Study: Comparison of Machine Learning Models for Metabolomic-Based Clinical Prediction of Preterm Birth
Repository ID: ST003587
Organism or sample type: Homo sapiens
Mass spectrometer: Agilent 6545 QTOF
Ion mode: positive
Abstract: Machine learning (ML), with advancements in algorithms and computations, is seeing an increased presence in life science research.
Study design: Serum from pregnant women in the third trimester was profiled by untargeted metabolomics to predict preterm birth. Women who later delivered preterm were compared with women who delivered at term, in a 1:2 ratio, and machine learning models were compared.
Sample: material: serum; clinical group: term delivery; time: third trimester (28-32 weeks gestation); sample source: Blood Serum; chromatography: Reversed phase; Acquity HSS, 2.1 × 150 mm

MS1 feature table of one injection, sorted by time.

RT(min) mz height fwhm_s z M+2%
0.10 88.952 3.6e2 3 - -
0.16 154.966 3.7e2 6 - -
0.16 103.955 3.0e2 2 - -
0.17 180.989 2.7e2 3 - -
0.17 106.943 2.6e2 2 - -
0.18 109.943 2.3e2 2 - -
0.22 103.955 3.3e2 3 - -
0.22 194.935 2.8e2 4 - -
0.24 193.997 2.8e2 6 - -
0.24 97.932 3.1e2 14 - -
0.29 231.907 2.7e2 2 - -
0.31 188.918 3.0e2 12 - -
0.33 154.966 3.7e2 5 - -
0.33 88.952 3.7e2 4 - -
0.34 103.955 3.1e2 4 - -
0.36 64.016 3.3e2 10 - -
0.41 97.932 3.5e2 3 - -
0.42 143.959 3.5e2 22 - -
0.42 73.945 3.3e2 6 - -
0.43 90.948 2.5e2 3 - -
0.46 236.937 3.0e2 4 - -
0.47 231.907 3.2e2 2 - -
0.48 193.997 3.7e2 13 - -
0.48 183.987 3.3e2 8 - -
0.50 103.955 2.6e2 4 - -
0.51 97.932 3.3e2 2 - -
0.55 64.016 2.9e2 9 - -
0.57 183.987 3.2e2 4 - -
0.58 236.938 2.7e2 4 - -
0.66 123.092 2.9e2 8 - -
0.68 159.964 2.9e2 3 - -
0.68 146.980 3.1e2 4 - -
0.69 154.966 3.6e2 3 - -
0.71 202.227 5.0e2 5 - -
0.71 183.987 3.4e2 7 - -
0.71 97.932 3.2e2 4 - -
0.73 182.961 3.8e2 4 - -
0.73 188.211 3.5e2 5 - -
0.75 188.918 5.4e2 6 - -
0.75 193.997 4.8e2 8 - -
